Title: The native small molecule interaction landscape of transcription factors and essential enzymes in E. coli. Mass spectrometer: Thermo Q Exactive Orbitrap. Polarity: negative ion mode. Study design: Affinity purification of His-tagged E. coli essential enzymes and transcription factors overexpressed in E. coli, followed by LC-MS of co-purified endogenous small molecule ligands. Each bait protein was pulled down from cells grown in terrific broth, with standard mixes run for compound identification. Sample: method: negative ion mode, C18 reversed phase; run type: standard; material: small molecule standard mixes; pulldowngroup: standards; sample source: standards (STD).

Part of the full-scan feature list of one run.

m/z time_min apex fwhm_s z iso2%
403.034 3.50 2.4e6 5 1 10
357.029 3.50 1.7e6 5 1 2
486.986 3.50 1.1e6 5 1 3
407.160 3.50 6.4e5 5 1 -
222.206 3.50 5.7e5 5 - -
491.134 3.50 5.6e5 10 1 -
179.034 3.50 4.8e5 6 1 -
229.086 3.50 3.9e5 6 1 -
341.051 3.50 2.6e5 5 1 11
425.016 3.50 2.1e5 5 1 -
387.056 3.50 2.1e5 5 1 -
393.005 3.50 2.0e5 5 1 32
373.001 3.50 1.8e5 5 - -
317.083 3.50 1.8e5 4 - -
308.891 3.50 1.6e5 18 - -
341.063 3.50 1.5e5 5 1 -
471.008 3.50 1.4e5 5 1 -
286.071 3.50 1.4e5 4 - -
304.914 3.53 3.2e6 66 1 2
434.871 3.53 6.6e5 64 - -
290.934 3.53 2.4e5 17 - -
418.894 3.53 2.3e5 65 1 -
308.907 3.53 1.7e5 65 - -
516.825 3.53 1.6e5 18 1 -
354.896 3.55 4.2e5 61 1 -
408.872 3.55 2.5e5 64 - -
164.926 3.55 2.3e5 66 - -
311.974 3.55 1.7e5 15 - -
282.948 3.55 1.5e5 12 - -
369.979 3.57 1.9e6 14 1 4
467.160 3.57 1.3e6 6 1 5
285.065 3.57 3.3e5 11 - -
338.918 3.57 2.3e5 66 1 -
506.836 3.57 1.4e5 17 - -
285.113 3.58 1.6e5 5 - -
356.114 3.58 1.5e5 4 - -
241.144 3.58 1.4e5 10 - -
201.112 3.60 2.0e6 36 1 -
432.076 3.62 7.7e5 5 1 -
293.139 3.62 2.1e5 10 1 -
447.108 3.62 1.7e5 11 1 -
348.124 3.63 1.0e7 6 1 3
441.018 3.63 1.7e5 7 1 35
355.194 3.63 1.4e5 10 - -
163.075 3.65 3.9e7 5 1 -
596.964 3.65 5.7e6 6 1 2
550.154 3.65 2.1e5 6 1 -
394.997 3.67 4.6e5 10 1 40
228.160 3.67 3.0e5 6 - -
552.949 3.67 2.4e5 10 1 -
343.016 3.67 1.7e5 9 - -
472.974 3.67 1.4e5 10 - -
422.992 3.68 2.1e6 9 1 2
265.039 3.68 5.4e5 8 1 19
331.077 3.68 4.1e5 7 1 -
407.014 3.68 3.5e5 9 1 35
327.039 3.68 1.8e5 9 1 28
456.996 3.68 1.5e5 9 1 22
412.962 3.68 1.4e5 10 1 36
293.034 3.70 1.2e7 9 1 2
411.112 3.70 6.2e6 6 1 4
529.190 3.70 2.0e6 4 1 6
541.069 3.70 1.2e6 7 1 5
277.056 3.70 1.1e6 8 1 79
231.063 3.70 6.5e5 7 1 -
395.134 3.70 6.4e5 6 1 76
659.148 3.70 5.9e5 5 1 -
283.005 3.70 5.6e5 9 1 30
349.141 3.70 5.2e5 5 1 -
479.099 3.70 3.6e5 6 1 -
297.027 3.70 3.0e5 8 1 -
777.226 3.70 2.7e5 4 1 -
513.074 3.70 2.6e5 7 1 33
383.117 3.70 2.1e5 6 1 -
513.212 3.70 2.1e5 4 1 -
525.092 3.70 2.0e5 6 1 29
403.080 3.70 1.7e5 6 - -
403.143 3.70 1.6e5 7 1 -
671.027 3.70 1.5e5 7 1 -
597.178 3.70 1.4e5 5 1 -
331.118 3.72 1.4e6 6 1 3
361.021 3.72 2.6e5 9 1 -
401.089 3.73 1.2e6 4 - -
715.197 3.73 5.1e5 4 1 -
424.005 3.73 2.7e5 5 1 -
669.191 3.73 1.8e5 4 - -
596.031 3.73 1.4e5 4 - -
467.160 3.75 2.5e7 5 1 5
465.145 3.75 1.1e6 5 1 -
597.118 3.75 9.8e5 4 1 -
265.147 3.75 9.0e5 11 1 -
551.113 3.75 2.7e5 4 1 -
535.148 3.75 2.6e5 4 1 -
727.076 3.75 1.9e5 4 - -
525.119 3.75 1.7e5 5 - -
489.142 3.75 1.5e5 4 1 -
215.051 3.77 3.1e5 7 1 -
539.054 3.77 2.7e5 5 1 -
361.119 3.77 2.4e5 5 - -
297.153 3.78 1.8e6 12 1 6
409.096 3.78 7.0e5 6 1 -
713.181 3.78 1.6e5 5 1 -
161.060 3.80 3.3e7 5 1 -
291.018 3.80 8.1e6 7 1 1
407.081 3.80 2.2e6 5 1 -
275.041 3.80 7.0e5 6 1 81
537.038 3.80 5.9e5 5 1 -
280.989 3.80 4.4e5 6 1 30
263.023 3.80 4.1e5 7 1 16
523.143 3.80 3.3e5 4 - -
404.998 3.80 2.7e5 7 1 29
550.934 3.80 1.8e5 8 1 -
295.011 3.80 1.8e5 7 - -
391.103 3.80 1.7e5 5 - -
653.101 3.80 1.6e5 4 - -
397.052 3.80 1.5e5 5 - -
217.144 3.80 1.4e5 5 - -
393.101 3.80 1.4e5 5 - -
420.976 3.82 1.7e6 7 1 -
229.047 3.82 4.2e5 6 1 -
392.981 3.82 3.5e5 8 1 44
359.006 3.82 2.3e5 6 1 -
475.068 3.82 1.7e5 5 - -
376.155 3.85 8.3e5 4 1 -
213.149 3.87 1.3e6 6 1 -
492.193 3.87 2.7e5 5 1 -
302.082 3.87 1.4e5 5 - -
305.082 3.89 9.0e5 6 1 -
398.973 3.89 5.2e5 4 - -
285.040 3.89 2.9e5 55 - -
242.176 3.90 2.6e6 5 1 -
213.055 3.90 2.6e5 7 1 -
225.149 3.90 2.4e5 6 1 -
326.129 3.90 1.7e5 5 - -
285.113 3.96 7.0e5 4 1 -
299.186 3.96 2.5e5 8 1 -
224.108 3.96 2.3e5 5 1 -
301.108 3.96 1.4e5 4 - -
506.836 3.96 1.4e5 13 - -
441.126 3.96 1.4e5 11 1 -
311.169 3.98 4.1e6 15 1 5
253.083 3.98 3.0e5 6 1 -
318.062 3.99 6.2e5 5 1 -
408.873 3.99 1.9e5 13 - -
234.981 4.03 6.6e5 5 - -
227.165 4.03 3.4e5 6 1 -
475.166 4.03 1.5e5 5 1 -
223.028 4.05 7.0e5 5 - -
239.059 4.05 3.1e5 5 - -
273.066 4.06 8.3e6 5 1 1
371.175 4.06 2.4e6 4 1 -
403.023 4.06 1.7e6 5 1 -
501.133 4.06 7.4e5 4 - -
257.088 4.06 7.1e5 5 1 78
263.037 4.06 5.5e5 5 1 29
211.095 4.06 4.5e5 5 - -
245.070 4.06 4.0e5 5 - -
341.053 4.06 3.3e5 5 - -
375.028 4.06 3.1e5 5 1 52
387.046 4.06 3.0e5 5 1 24
469.284 4.06 2.9e5 3 - -
439.162 4.06 2.6e5 3 - -
355.197 4.06 2.5e5 3 - -
361.146 4.06 1.9e5 4 - -
277.058 4.06 1.8e5 5 - -
311.109 4.06 1.8e5 4 - -
532.981 4.06 1.7e5 6 - -
453.006 4.06 1.6e5 5 - -
392.995 4.06 1.5e5 6 - -
471.011 4.06 1.4e5 5 - -
211.133 4.08 1.4e5 10 - -
269.176 4.08 1.4e5 20 1 -
207.138 4.10 6.8e5 5 1 -
311.975 4.12 8.5e5 5 - -
402.006 4.12 2.5e5 4 - -
215.165 4.12 1.9e5 6 - -
325.184 4.13 4.4e6 14 1 5
239.128 4.13 4.0e5 5 1 53
195.138 4.13 2.7e5 5 - -
273.077 4.13 1.9e5 41 - -
283.191 4.15 3.2e5 8 1 -
293.176 4.17 7.9e6 5 1 2
221.154 4.17 3.7e6 5 1 -
236.105 4.17 3.1e6 5 1 -
423.134 4.17 9.5e5 5 1 -
220.146 4.17 8.2e5 5 - -
192.115 4.17 4.0e5 5 1 -
361.163 4.17 2.4e5 5 1 -
377.128 4.17 1.6e5 4 - -
177.091 4.17 1.4e5 7 - -
309.171 4.18 1.8e5 8 1 -
286.072 4.20 4.0e5 4 - -
321.113 4.22 4.7e5 10 1 -
339.200 4.26 2.4e6 23 1 5
263.129 4.29 2.3e5 7 1 -
194.082 4.29 1.5e5 4 - -
354.896 4.34 4.6e5 126 - -
338.919 4.34 2.5e5 130 1 -
400.119 4.34 2.1e5 7 1 -
208.960 4.34 1.5e5 169 - -
653.301 4.34 1.4e5 14 1 -
373.184 4.36 7.6e6 5 1 4
307.077 4.36 3.2e5 6 1 -
288.066 4.38 7.2e6 6 1 2
438.849 4.38 3.8e5 102 1 -
239.067 4.38 2.8e5 7 1 -
397.108 4.38 2.4e5 7 1 -
255.196 4.40 1.6e6 7 1 -
289.087 4.41 4.0e5 6 1 -
341.233 4.41 2.9e5 8 1 -
208.097 4.41 2.6e5 5 - -
243.160 4.41 2.0e5 91 - -
241.180 4.41 1.7e5 22 - -
157.122 4.46 2.5e6 5 1 -
287.081 4.46 6.6e5 5 - -
391.285 4.46 2.9e5 5 1 -
417.039 4.46 1.9e5 6 - -
519.226 4.48 1.7e5 5 - -
511.060 4.50 1.7e5 11 - -
717.000 4.50 1.4e5 10 - -
397.073 4.51 5.2e5 10 1 42
629.219 4.51 1.9e5 7 1 29
465.060 4.51 1.5e5 10 1 20
277.144 4.53 1.3e8 8 1 2
407.102 4.53 9.4e6 8 1 3
345.131 4.53 2.4e6 8 1 2
639.247 4.53 1.5e6 6 1 7
577.277 4.53 6.6e5 6 1 8
213.605 4.53 5.2e5 8 - -
335.102 4.53 4.4e5 9 1 27
769.205 4.53 4.2e5 6 1 14
871.393 4.53 4.1e5 5 1 15
377.069 4.53 4.1e5 7 1 -
521.082 4.53 3.5e5 9 1 28
707.235 4.53 2.3e5 7 1 -
411.094 4.53 2.2e5 8 1 -
623.270 4.53 2.2e5 6 1 69
160.934 4.53 2.1e5 146 - -
243.196 4.53 2.1e5 7 - -
425.074 4.53 1.8e5 8 - -
205.159 4.53 1.6e5 8 - -
459.112 4.53 1.5e5 9 1 -
231.138 4.53 1.4e5 8 - -
537.059 4.55 1.8e6 10 1 4
233.154 4.55 1.5e6 9 1 -
475.089 4.55 1.1e6 10 1 4
391.124 4.55 1.1e6 8 1 50
259.086 4.55 9.7e5 8 1 -
218.030 4.55 2.9e5 53 - -
605.047 4.55 2.7e5 10 1 -
667.017 4.55 2.4e5 9 1 -
311.222 4.55 2.1e5 17 - -
219.027 4.55 2.1e5 59 - -
527.030 4.55 1.7e5 11 1 49
243.108 4.55 1.7e5 8 - -
571.064 4.55 1.6e5 9 1 26
327.253 4.55 1.6e5 8 - -
509.064 4.55 1.5e5 10 1 -
269.212 4.56 4.1e5 7 1 -
425.102 4.56 2.3e5 10 1 -
587.041 4.56 1.7e5 10 1 -
241.123 4.58 5.3e5 5 - -
290.934 4.59 2.0e5 147 - -
165.836 4.59 1.9e5 152 - -
325.238 4.63 3.2e5 7 1 -
407.280 4.68 4.3e5 6 1 -
257.176 4.70 3.4e5 8 1 8
501.134 4.71 3.1e5 7 1 -
473.282 4.71 1.7e5 24 1 -
171.138 4.77 1.8e6 6 1 -
301.097 4.77 4.6e5 6 1 -
431.055 4.77 1.4e5 6 - -
568.806 4.85 1.5e5 68 - -
269.212 4.89 4.3e5 18 1 -
383.280 4.92 2.0e5 12 1 -
297.243 4.94 1.3e6 8 1 2
250.145 4.96 2.9e5 5 - -
278.914 4.98 4.2e5 102 1 -
564.829 4.98 2.5e5 83 - -
271.228 4.99 2.8e5 12 1 -
299.259 5.01 1.4e5 9 - -
199.170 5.03 5.0e5 7 1 -
185.154 5.06 8.4e5 6 1 -
408.873 5.06 2.0e5 71 - -
315.113 5.06 1.6e5 7 - -
391.285 5.15 3.0e5 7 1 -
311.259 5.15 3.0e5 8 1 -
174.955 5.17 7.2e6 164 - -
418.894 5.17 3.9e5 123 - -
367.285 5.17 2.4e5 8 1 -
593.160 5.17 2.3e5 12 1 -
304.914 5.19 5.0e6 130 - -
434.872 5.19 1.0e6 87 - -
452.864 5.19 2.9e5 103 - -
294.885 5.26 3.6e5 117 - -
502.859 5.27 3.9e5 108 - -
506.836 5.27 2.5e5 97 - -
460.176 5.27 2.3e5 20 1 -
308.907 5.27 2.1e5 106 - -
422.884 5.27 2.1e5 114 1 -
376.878 5.27 1.9e5 111 - -
178.948 5.27 1.7e5 154 - -
632.817 5.27 1.6e5 84 - -
288.936 5.33 9.1e5 114 1 -
305.917 5.33 2.9e5 107 - -
175.958 5.35 2.5e5 156 - -
199.170 5.38 4.1e6 6 1 1
329.128 5.38 7.6e5 5 1 -
459.086 5.38 2.1e5 5 1 -
223.028 5.40 1.9e5 5 - -
298.247 5.41 1.5e5 29 - -
419.244 5.43 5.8e5 6 1 -
299.259 5.47 5.4e5 10 1 -
425.327 5.48 1.5e5 15 1 -
339.290 5.54 1.1e6 9 1 -
163.839 5.61 1.9e5 153 - -
213.185 5.69 1.3e6 7 1 -
343.144 5.69 1.5e5 7 - -
299.201 5.71 5.3e5 6 1 -
409.332 5.73 1.9e5 12 1 -
241.217 5.75 7.8e5 10 1 -
353.306 5.75 2.7e5 10 1 -
368.912 5.75 2.6e5 124 - -
520.851 5.76 2.5e5 105 1 -
164.926 5.78 3.9e5 148 - -
681.296 5.82 1.4e5 4 1 -
372.901 5.90 3.5e5 115 - -
570.846 5.90 2.0e5 96 - -
227.201 5.99 6.2e6 8 1 1
357.159 5.99 6.3e5 7 1 -
295.189 5.99 2.1e5 7 - -
425.147 5.99 1.7e5 7 1 -
487.117 5.99 1.4e5 7 - -
467.374 6.01 1.6e5 18 1 -
381.337 6.09 1.0e6 10 1 -
375.275 6.15 1.9e5 5 - -
352.934 6.15 1.7e5 125 - -
390.893 6.15 1.7e5 92 - -
436.899 6.15 1.7e5 87 - -
253.217 6.16 8.3e5 9 1 -
455.374 6.16 1.4e5 16 1 -
451.379 6.23 1.7e5 12 1 -
241.217 6.27 1.4e7 7 1 1
371.175 6.27 9.6e5 7 1 -
309.204 6.27 5.1e5 8 1 -
401.290 6.27 3.8e5 5 1 -
439.162 6.27 3.3e5 7 1 -
501.133 6.27 2.4e5 9 1 -
355.197 6.27 1.4e5 7 1 -
395.352 6.28 3.2e5 11 1 -
279.233 6.30 7.5e5 10 1 -
440.888 6.37 3.0e5 104 1 -
508.876 6.37 1.4e5 78 - -
267.233 6.46 2.7e5 12 1 -
509.420 6.52 1.6e5 16 - -
341.269 6.52 1.6e5 15 1 -
255.232 6.54 9.6e7 9 1 1
385.190 6.54 4.1e6 8 1 -
453.177 6.54 1.6e6 9 1 -
515.147 6.54 6.3e5 8 1 -
595.424 6.54 4.3e5 6 1 -
391.207 6.54 4.2e5 11 1 -
375.161 6.54 3.7e5 10 1 38
533.454 6.54 3.3e5 6 1 -
270.111 6.54 2.8e5 9 - -
583.135 6.54 2.8e5 8 1 -
437.200 6.54 2.3e5 10 1 43
663.412 6.54 2.2e5 6 1 -
443.148 6.54 1.9e5 12 1 49
651.122 6.54 1.6e5 9 - -
407.265 6.54 1.6e5 58 1 -
365.236 6.54 1.6e5 8 - -
423.234 6.54 1.4e5 8 - -
585.527 6.54 1.4e5 12 1 -
499.170 6.54 1.3e5 9 1 -
323.220 6.56 3.9e6 10 1 2
369.212 6.56 6.8e5 9 1 43
313.191 6.56 6.0e5 9 1 35
521.164 6.56 4.5e5 10 1 -
589.152 6.56 1.9e5 11 1 -
351.220 6.56 1.5e5 9 - -
423.384 6.57 1.4e6 12 1 -
297.279 6.57 5.6e5 14 1 -
255.339 6.57 3.1e5 6 - -
453.271 6.57 2.4e5 68 - -
459.195 6.57 2.2e5 12 - -
497.421 6.57 1.9e5 15 1 -
403.306 6.64 4.5e5 5 1 -
349.235 6.64 3.4e5 10 1 -
411.206 6.64 2.3e5 10 1 -
393.277 6.64 1.7e5 5 - -
281.248 6.66 8.6e6 10 1 2
493.425 6.67 2.0e5 13 1 -
385.314 6.67 1.7e5 54 - -
459.326 6.71 3.4e5 8 1 -
437.399 6.76 3.2e5 14 1 -
467.286 6.78 5.0e5 45 1 -
421.281 6.78 2.8e5 47 - -
269.248 6.79 2.4e6 14 1 2
427.233 6.79 3.2e5 128 - -
